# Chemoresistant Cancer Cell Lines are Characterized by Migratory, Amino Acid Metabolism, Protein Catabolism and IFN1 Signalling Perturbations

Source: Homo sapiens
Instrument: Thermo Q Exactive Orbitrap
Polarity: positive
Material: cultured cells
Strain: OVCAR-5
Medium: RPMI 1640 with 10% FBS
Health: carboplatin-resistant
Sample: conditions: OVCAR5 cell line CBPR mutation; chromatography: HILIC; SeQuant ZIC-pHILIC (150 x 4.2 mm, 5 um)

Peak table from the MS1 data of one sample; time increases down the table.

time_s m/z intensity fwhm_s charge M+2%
1480 212.1121 5.9e5 98 - -
1516 97.9915 6.4e5 12 - -
1526 121.9581 3.2e6 393 - -
1526 123.9550 1.7e6 310 1 -
1532 97.9915 5.8e5 8 - -
1535 212.0873 1.8e6 9 - -
1567 212.0874 2.6e6 9 - -
1567 125.9537 1.2e6 220 - -
1567 220.1907 1.2e6 181 1 -
1567 340.2598 8.9e5 4 2 -
1567 167.1430 5.9e5 109 - -
1567 300.2041 5.9e5 15 2 -
1583 120.9823 7.1e5 164 - -
1583 138.9846 6.7e5 127 - -
1585 212.0874 2.0e6 9 - -
1586 97.9915 6.9e5 77 - -
1618 234.0771 1.8e6 211 1 -
1618 621.4435 5.7e5 7 - -
1619 196.9545 9.2e5 6 - -
1619 185.1538 9.1e5 166 1 -
1619 161.0963 8.7e5 13 - -
1619 165.0548 8.7e5 7 - -
1619 203.1642 6.4e5 181 - -
1620 411.7802 3.6e6 23 1 -
1620 189.8812 1.9e6 8 - -
1620 187.8829 1.8e6 7 - -
1620 209.9150 1.6e6 8 - -
1620 211.9132 1.5e6 8 - -
1620 300.8458 1.4e6 7 - -
1620 417.7746 1.3e6 11 - -
1620 500.7136 1.2e6 9 - -
1620 506.7079 1.1e6 18 - -
1620 274.9318 1.0e6 4 - -
1620 104.0708 9.7e5 7 - -
1620 298.8474 9.5e5 7 - -
1620 183.0655 8.1e5 7 - -
1620 301.8299 8.0e5 7 - -
1620 323.8504 7.9e5 19 - -
1620 389.7783 7.4e5 6 - -
1620 302.8445 6.1e5 8 - -
1621 210.8991 2.9e6 9 - -
1621 171.1130 2.6e6 57 1 -
1621 212.8971 2.6e6 9 - -
1621 502.7116 2.3e6 23 1 93
1621 192.8877 1.7e6 12 - -
1621 269.9763 1.6e6 5 - -
1621 312.2170 1.0e6 7 1 -
1621 243.1958 7.9e5 7 - -
1621 281.8201 7.6e5 11 - -
1621 156.0769 7.0e5 8 - -
1621 89.9400 6.3e5 8 - -
1621 710.2192 5.6e5 7 - -
1622 283.8183 1.0e6 35 - -
1622 212.0607 6.6e5 8 - -
1622 214.8951 6.2e5 9 - -
1623 194.8860 1.6e6 15 - -
1623 194.1177 1.3e6 21 - -
1623 593.6425 8.0e5 18 - -
1623 330.2640 5.9e5 7 - -
1624 219.8992 2.5e6 9 - -
1624 221.8975 2.3e6 9 - -
1624 310.8302 1.3e6 10 - -
1624 257.2109 1.1e6 7 - -
1624 308.8320 9.6e5 9 - -
1624 391.9597 8.5e5 7 - -
1624 399.7628 6.9e5 7 - -
1624 174.0009 5.9e5 13 - -
1625 349.2646 2.9e6 15 2 -
1625 176.9616 2.4e6 8 - -
1625 313.9835 2.1e6 6 - -
1625 346.9818 1.0e6 6 - -
1625 194.0848 8.2e5 17 - -
1625 223.8956 6.4e5 8 - -
1625 311.9449 5.9e5 6 - -
1625 312.9866 5.5e5 6 - -
1626 257.1519 1.0e6 32 - -
1626 233.9674 7.4e5 10 - -
1626 312.8281 6.1e5 9 - -
1628 223.0965 1.0e6 24 - -
1629 304.2482 9.8e5 20 - -
1629 295.2382 8.0e5 16 - -
1630 199.1695 1.0e6 16 - -
1630 340.1920 1.0e6 9 - -
1630 212.1646 6.6e5 25 - -
1630 394.3134 5.7e5 4 - -
1631 158.1540 2.5e6 30 - -
1631 316.2845 2.3e6 9 1 -
1631 149.0234 2.0e6 20 - -
1631 329.0052 1.6e6 28 - -
1631 360.1807 1.3e6 19 - -
1631 497.3381 1.2e6 30 - -
1631 271.2267 1.0e6 21 - -
1631 343.1538 9.4e5 11 - -
1631 197.0169 8.4e5 11 - -
1632 340.3024 2.0e6 15 - -
1632 278.2117 1.3e6 36 - -
1632 192.1384 7.6e5 25 - -
1633 119.0397 1.3e6 13 - -
1633 277.2297 1.0e6 9 - -
1634 327.0083 1.8e6 21 - -
1634 362.7886 7.9e5 8 - -
1634 353.2070 7.9e5 9 - -
1634 97.6839 6.8e5 40 - -
1635 331.2536 1.7e6 19 2 -
1635 163.0754 1.7e6 26 - -
1635 227.1383 8.4e5 10 - -
1635 340.3148 8.3e5 11 - -
1636 340.2250 1.6e6 11 - -
1636 401.2472 8.5e5 11 - -
1636 249.1849 7.2e5 29 - -
1637 410.3370 7.0e5 6 - -
1638 85.0639 8.0e5 44 - -
1638 591.6441 7.8e5 19 - -
1638 273.2366 7.2e5 14 - -
1638 354.2848 7.1e5 10 - -
1639 325.8486 1.0e6 22 - -
1639 212.0848 8.6e5 15 - -
1639 453.0835 7.5e5 7 - -
1639 256.1545 6.5e5 11 - -
1639 261.1596 5.9e5 20 - -
1639 343.3057 9.9e5 15 - -
1639 155.1180 6.3e5 16 - -
1640 260.2220 1.8e6 24 - -
1640 699.5452 1.4e6 25 - -
1640 138.0914 9.3e5 27 - -
1641 143.0396 1.7e6 38 - -
1641 342.2655 1.1e6 19 - -
1641 294.2065 8.9e5 19 - -
1641 253.1797 8.7e5 19 - -
1641 344.3146 5.5e5 16 - -
1642 222.1853 1.8e6 25 - -
1642 470.4393 1.3e6 10 - -
1642 172.1333 1.0e6 38 - -
1642 196.1697 9.5e5 24 - -
1643 453.4301 2.1e6 9 - -
1643 453.0929 8.5e5 17 - -
1643 163.1329 8.5e5 13 - -
1643 370.2336 7.6e5 26 - -
1643 460.2931 6.0e5 6 - -
1644 461.8570 1.9e6 19 - -
1644 222.1489 1.3e6 21 - -
1644 331.2020 1.0e6 38 - -
1644 313.1755 7.8e5 26 - -
1645 393.3113 2.7e6 24 - -
1645 239.1278 2.6e6 36 - -
1645 113.3347 2.2e6 30 - -
1645 249.2061 1.6e6 9 - -
1645 356.2795 9.1e5 5 - -
1645 169.8764 8.9e5 33 - -
1645 195.1227 8.0e5 19 - -
1645 117.5913 7.7e5 30 - -
1645 249.1572 6.7e5 20 - -
1646 227.6771 2.1e6 26 - -
1646 725.5713 1.8e6 28 - -
1646 100.1125 1.8e6 36 - -
1646 352.2377 9.8e5 11 - -
1646 416.2670 9.2e5 29 - -
1646 265.1040 8.1e5 20 - -
1646 365.2068 7.5e5 26 - -
1647 361.2440 1.2e6 27 - -
1647 905.6779 1.1e6 22 - -
1647 266.2326 9.5e5 24 - -
1647 100.1091 8.1e5 36 - -
1647 410.3368 7.4e5 10 - -
1648 209.1647 2.5e6 38 - -
1648 453.6040 1.0e6 8 - -
1648 566.4265 9.1e5 15 - -
1648 325.8487 7.5e5 5 - -
1649 215.1755 1.6e6 25 - -
1649 696.4739 8.9e5 9 - -
1649 371.2177 7.6e5 8 - -
1650 453.4104 3.5e6 8 - -
1650 453.2577 2.2e6 17 - -
1650 473.3786 1.5e6 30 - -
1650 227.1453 1.2e6 5 - -
1650 260.1857 1.1e6 27 - -
1651 227.1521 1.8e6 35 - -
1651 435.3268 1.5e6 12 - -
1651 92.0581 7.2e5 27 - -
1651 227.2633 6.8e5 7 - -
1652 106.0864 8.3e5 9 - -
1652 295.2382 6.3e5 9 - -
1653 679.6315 1.8e6 31 - -
1653 114.0914 1.3e6 50 - -
1653 277.2295 1.2e6 29 - -
1653 342.2655 8.3e5 16 - -
1654 462.3506 3.0e6 26 - -
1654 294.2062 8.9e5 12 - -
1654 227.2665 6.0e5 13 - -
1655 229.1816 2.9e6 36 - -
1655 144.9882 8.6e5 6 - -
1655 155.1180 7.7e5 18 - -
1656 726.5752 6.4e5 9 - -
1657 435.3333 1.0e6 10 - -
1657 340.1918 9.7e5 9 - -
1658 351.7516 1.8e6 16 - -
1658 122.0966 8.6e5 16 - -
1658 227.2056 8.1e5 8 - -
1658 428.2763 7.7e5 12 - -
1658 460.2939 7.6e5 5 - -
1658 144.9763 7.3e5 4 - -
1659 462.8516 1.4e6 16 - -
1659 119.0397 5.5e5 22 - -
1659 212.0851 7.0e5 13 - -
1660 340.3025 1.7e6 24 - -
1660 340.3153 9.3e5 4 - -
1660 236.0736 8.4e5 12 - -
1662 464.3351 1.3e6 14 - -
1663 340.2249 1.9e6 16 - -
1663 227.1452 7.5e5 11 - -
1663 175.1190 6.1e5 6 - -
1664 276.7277 2.4e6 22 - -
1664 340.3279 1.3e6 8 - -
1664 453.4483 1.2e6 4 - -
1664 340.2941 8.8e5 12 - -
1664 150.1125 6.6e5 25 - -
1665 227.2129 1.0e6 8 - -
1665 374.2364 6.7e5 20 - -
1665 260.1857 6.5e5 25 - -
1665 340.8037 6.5e5 9 - -
1667 113.0710 1.7e6 23 - -
1667 340.1922 8.4e5 5 - -
1667 370.7160 7.7e5 6 - -
1667 180.1020 6.4e5 17 - -
1667 249.1848 6.0e5 38 - -
1668 340.3151 7.8e5 6 - -
1669 331.2543 1.5e6 24 - -
1670 194.0845 5.7e5 20 - -
1671 123.0552 7.6e5 17 - -
1671 151.0966 5.6e5 29 - -
1673 106.0864 8.2e5 37 - -
1674 373.2332 2.6e6 34 - -
1675 144.9598 1.3e6 6 - -
1675 147.0004 7.7e5 8 - -
1678 112.0870 2.5e6 54 - -
1679 500.7131 1.1e6 35 - -
1679 257.1505 9.3e5 21 - -
1679 506.7077 8.0e5 16 - -
1680 502.7113 1.8e6 24 - -
1680 250.0510 5.7e5 27 - -
1683 144.9602 2.4e6 6 - -
1683 136.0619 6.4e5 27 - -
1684 147.0001 2.3e6 16 - -
1685 144.9631 3.6e6 5 - -
1685 118.0864 2.2e6 41 - -
1685 146.9608 1.6e6 5 - -
1691 374.7494 6.4e5 12 - -
1691 224.1281 5.6e5 27 - -
1696 144.9581 2.3e6 11 - -
1696 724.5690 7.1e5 22 - -
1696 105.9574 5.9e5 5 - -
1696 250.0508 5.6e5 6 - -
1697 147.0034 3.2e6 16 - -
1697 217.0334 1.3e6 37 - -
1697 146.9557 1.1e6 10 - -
1697 175.1191 6.8e5 22 - -
1698 412.7829 6.2e5 33 - -
1699 391.2844 7.0e5 24 - -
1700 215.0354 2.7e6 42 - -
1701 340.2382 7.4e5 7 - -
1702 303.9680 1.0e6 30 - -
1702 146.9639 1.7e6 20 - -
1702 95.0604 8.7e5 43 - -
1703 104.0705 5.4e5 6 - -
1705 233.9388 1.2e6 9 - -
1705 212.1057 8.4e5 20 - -
1705 145.8688 8.3e5 5 - -
1706 498.4017 1.4e6 28 - -
1706 305.9660 8.9e5 18 - -
1706 372.7512 7.3e5 44 - -
1707 145.0110 9.7e5 9 - -
1707 517.2649 7.2e5 9 - -
1708 416.7786 7.7e5 34 - -
1708 212.0846 6.5e5 24 - -
1708 326.8284 5.8e5 5 - -
1709 422.7448 1.0e6 23 - -
1709 604.1982 7.1e5 6 - -
1709 383.2178 6.8e5 7 - -
1711 419.0565 1.9e6 48 - -
1712 147.0039 3.0e6 6 - -
1712 146.9594 2.7e6 15 - -
1712 333.1254 8.8e5 23 - -
1713 421.0552 1.7e6 35 - -
1713 702.4964 1.3e6 27 - -
1713 240.7945 6.2e5 8 - -
1716 701.4927 2.3e6 56 - -
1717 289.0968 2.9e6 78 - -
1717 414.7810 1.0e6 47 - -
1718 130.9661 1.2e6 15 - -
1718 105.9575 9.8e5 21 - -
1718 120.9824 8.1e5 42 - -
1719 268.9043 1.5e6 56 - -
1719 221.0344 8.9e5 20 - -
1720 317.8437 1.1e6 35 - -
1722 322.8275 1.1e6 26 - -
1723 515.2655 1.5e6 91 - -
1724 270.9023 1.5e6 58 - -
1724 373.2329 9.9e5 9 - -
1724 92.0579 6.1e5 4 - -
1726 147.0280 2.3e6 47 - -
1729 147.0259 1.9e6 36 - -
1729 153.8593 1.0e6 48 - -
1730 144.9571 2.3e6 12 - -
1731 131.9616 2.5e6 54 - -
1731 291.0954 1.8e6 37 - -
1732 246.8762 2.2e6 81 - -
1732 313.8470 1.6e6 20 - -
1732 326.8635 1.1e6 8 - -
1733 147.0032 3.3e6 5 - -
1733 146.9643 2.2e6 8 - -
1733 133.9596 1.5e6 37 - -
1734 129.9580 1.1e6 63 - -
1735 105.9576 9.4e5 12 - -
1736 212.8971 1.9e6 80 - -
1736 228.9110 1.3e6 33 - -
1738 145.8692 1.6e6 37 - -
1738 144.1040 1.5e6 22 - -
1738 132.1020 7.9e5 8 - -
1741 324.8657 1.2e6 23 - -
1742 146.9353 1.8e6 80 - -
1744 322.8276 1.2e6 8 - -
1744 357.8365 7.0e5 7 - -
1747 144.9327 2.4e6 9 - -
1747 697.5411 1.2e6 39 - -
1747 105.9575 9.6e5 19 - -
1751 317.8440 1.1e6 8 - -
1752 104.9589 2.4e6 67 - -
1754 92.0584 8.5e5 39 - -
1756 315.8453 2.0e6 63 - -
1757 146.9636 3.2e6 10 - -
1757 228.9110 1.1e6 9 - -
1757 322.8673 9.9e5 6 - -
1760 233.9547 1.0e6 11 - -
1761 476.3293 1.7e6 25 - -
1762 333.8111 2.4e6 115 - -
1762 250.0507 6.9e5 6 - -
1763 144.9333 2.9e6 16 - -
1763 144.9533 8.3e5 9 - -
1763 272.2329 8.2e5 9 - -
1766 326.8285 7.0e5 15 - -
1766 146.9574 3.5e6 5 - -
1766 147.0257 1.7e6 62 - -
1768 453.8458 8.7e5 10 - -
1769 257.1499 6.6e5 7 - -
1770 331.8133 1.6e6 65 - -
1771 145.0068 3.6e6 11 - -
1772 373.2330 6.8e5 9 - -
1773 335.8089 1.8e6 77 - -
1774 235.9221 1.7e6 5 - -
1776 422.7440 1.5e6 16 - -
1776 702.4965 1.2e6 77 - -
1776 498.4011 1.0e6 11 - -
1777 144.9384 2.6e6 14 - -
1777 424.7418 1.5e6 16 - -
1778 146.9996 2.3e6 6 - -
1780 146.9564 1.8e6 5 - -
1780 123.0550 5.8e5 8 - -
1781 121.9620 6.0e5 13 - -
1783 147.0027 2.3e6 16 - -
1785 195.1229 1.1e6 23 - -
1785 145.0477 7.9e5 11 - -
1785 228.9108 6.3e5 9 - -
1785 268.9045 5.5e5 5 - -
1786 145.0079 1.4e6 14 - -
1786 373.2333 9.6e5 5 - -
1787 145.0273 3.6e6 72 - -
1787 147.0290 1.3e6 19 - -
1787 233.8757 8.1e5 13 - -
1787 272.2332 7.9e5 7 - -
1787 144.9527 7.4e5 15 - -
1788 106.9569 7.8e5 18 - -
1788 383.2175 7.4e5 20 - -
1788 105.9574 6.9e5 5 - -
1789 419.7733 5.6e5 9 - -
1791 147.0036 2.1e6 12 - -
1795 291.0953 8.3e5 47 - -
1796 272.2332 9.7e5 26 - -
1797 329.8450 5.5e5 6 - -
1797 92.0582 6.2e5 34 - -
1798 105.9574 7.2e5 33 - -
1799 146.9996 2.7e6 7 - -
1799 593.6420 6.5e5 5 - -
1799 513.6769 6.0e5 6 - -
1800 145.0076 1.6e6 6 - -
1802 356.2794 8.8e5 14 - -
1802 387.2486 7.3e5 44 - -
1802 195.1232 5.9e5 5 - -
1805 144.9663 3.5e6 5 - -
1805 146.9642 1.5e6 15 - -
1805 341.7639 7.3e5 9 - -
1806 419.7730 8.3e5 7 - -
1806 240.7938 7.4e5 12 - -
1807 133.9596 8.1e5 10 - -
1808 144.9571 2.1e6 5 - -
1810 146.9354 9.9e5 9 - -
1811 146.9567 1.1e6 15 - -
1811 257.1497 5.7e5 5 - -
1812 212.1056 6.0e5 5 - -
1813 147.0288 1.3e6 12 - -
1814 137.0711 5.6e5 14 - -
